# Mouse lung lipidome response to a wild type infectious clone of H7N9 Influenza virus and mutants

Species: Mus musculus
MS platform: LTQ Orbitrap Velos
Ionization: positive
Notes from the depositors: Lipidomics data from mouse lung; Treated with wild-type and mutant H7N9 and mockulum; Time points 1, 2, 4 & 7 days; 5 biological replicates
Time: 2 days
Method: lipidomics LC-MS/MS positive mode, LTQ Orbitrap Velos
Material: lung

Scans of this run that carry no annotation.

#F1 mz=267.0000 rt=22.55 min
97.0991/10 | 123.1128/5 | 155.0568/8 | 165.0429/5 | 167.0979/5 | 169.1149/17
191.1998/5 | 193.1132/5 | 203.1920/5 | 207.0145/13 | 209.2621/9 | 211.1541/16
221.2110/10 | 225.1892/9 | 231.2692/12 | 239.2158/9 | 248.1971/22 | 249.1879/100

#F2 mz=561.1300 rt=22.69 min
305.2289/18 | 379.3276/52 | 431.3807/12 | 445.4370/11 | 462.3933/20 | 473.4862/11
485.3159/19 | 487.2808/12 | 498.4940/17 | 501.3376/42 | 502.4270/14 | 503.3358/23
507.3951/14 | 516.3559/19 | 525.4083/26 | 542.6492/26 | 543.4453/100 | 544.2563/12

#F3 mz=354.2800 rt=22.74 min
103.0613/100 | 175.0612/78 | 267.0156/67 | 285.0158/4 | 294.2222/3 | 309.3185/4
336.3166/14 | 337.2446/33 | 339.0476/6

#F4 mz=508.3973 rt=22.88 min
289.0470/4 | 307.1363/47 | 367.2598/4 | 445.2359/100 | 445.8409/3 | 462.7111/4
463.3242/33 | 490.3678/13 | 491.2774/2

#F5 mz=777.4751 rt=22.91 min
191.1234/3 | 321.1776/7 | 377.2365/10 | 422.3180/4 | 463.3431/4 | 508.3489/3
528.3281/4 | 584.4174/3 | 592.6061/10 | 602.4763/3 | 640.3718/16 | 658.4697/2
678.5585/2 | 695.4973/4 | 696.4935/100 | 714.6235/3 | 759.6084/7 | 760.4785/3

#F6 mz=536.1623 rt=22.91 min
100.1117/5 | 147.0647/4 | 149.0441/51 | 167.0546/12 | 184.0722/3 | 221.0832/11
223.0620/10 | 225.0415/4 | 239.0939/5 | 281.0497/75 | 299.0603/100 | 326.9638/6
341.0161/9 | 344.9745/22 | 359.0269/14 | 415.0347/40 | 417.8547/9 | 476.8689/9

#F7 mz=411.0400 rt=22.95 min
217.0166/100 | 327.0745/6 | 369.1238/5

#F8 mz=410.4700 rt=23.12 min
97.1264/2 | 123.0064/2 | 157.0112/1 | 216.9526/53 | 222.9444/1 | 328.2760/4
329.2252/1 | 338.9735/2 | 347.1656/3 | 350.3973/4 | 364.2066/1 | 365.2375/14
367.2189/1 | 369.2970/3 | 374.2673/2 | 392.2788/19 | 393.2874/9 | 410.4705/100

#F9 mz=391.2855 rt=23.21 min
71.0871/11 | 113.0835/34 | 149.0005/92 | 167.0331/22 | 261.1444/18 | 279.1678/100
280.0723/2 | 346.1989/4 | 373.3646/15

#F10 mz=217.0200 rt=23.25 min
109.0195/4 | 114.1443/9 | 117.0919/4 | 123.0810/7 | 129.1120/9 | 135.0863/7
147.1282/17 | 155.1017/56 | 155.9632/7 | 157.0683/65 | 158.0118/13 | 159.0869/14
161.0688/23 | 173.1245/88 | 175.0751/19 | 175.9718/74 | 199.1229/100 | 200.0957/26

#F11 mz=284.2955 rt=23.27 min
158.1017/7 | 166.1806/7 | 193.0639/16 | 202.1113/12 | 223.0872/7 | 224.2433/7
225.0273/13 | 226.0711/5 | 238.2183/4 | 239.1007/43 | 240.2069/7 | 248.2328/22
249.2029/6 | 252.2674/6 | 256.2322/7 | 257.1589/11 | 266.2319/100 | 267.1217/72

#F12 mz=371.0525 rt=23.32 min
129.0122/9 | 147.0256/8 | 161.0093/2 | 195.0182/24 | 203.1735/3 | 241.2029/5
259.1847/27 | 287.1266/3 | 294.9944/12 | 309.3465/2 | 310.9644/13 | 313.1418/4
325.2593/6 | 329.0185/100 | 330.2828/3 | 353.2070/24 | 355.1290/73 | 356.0489/2
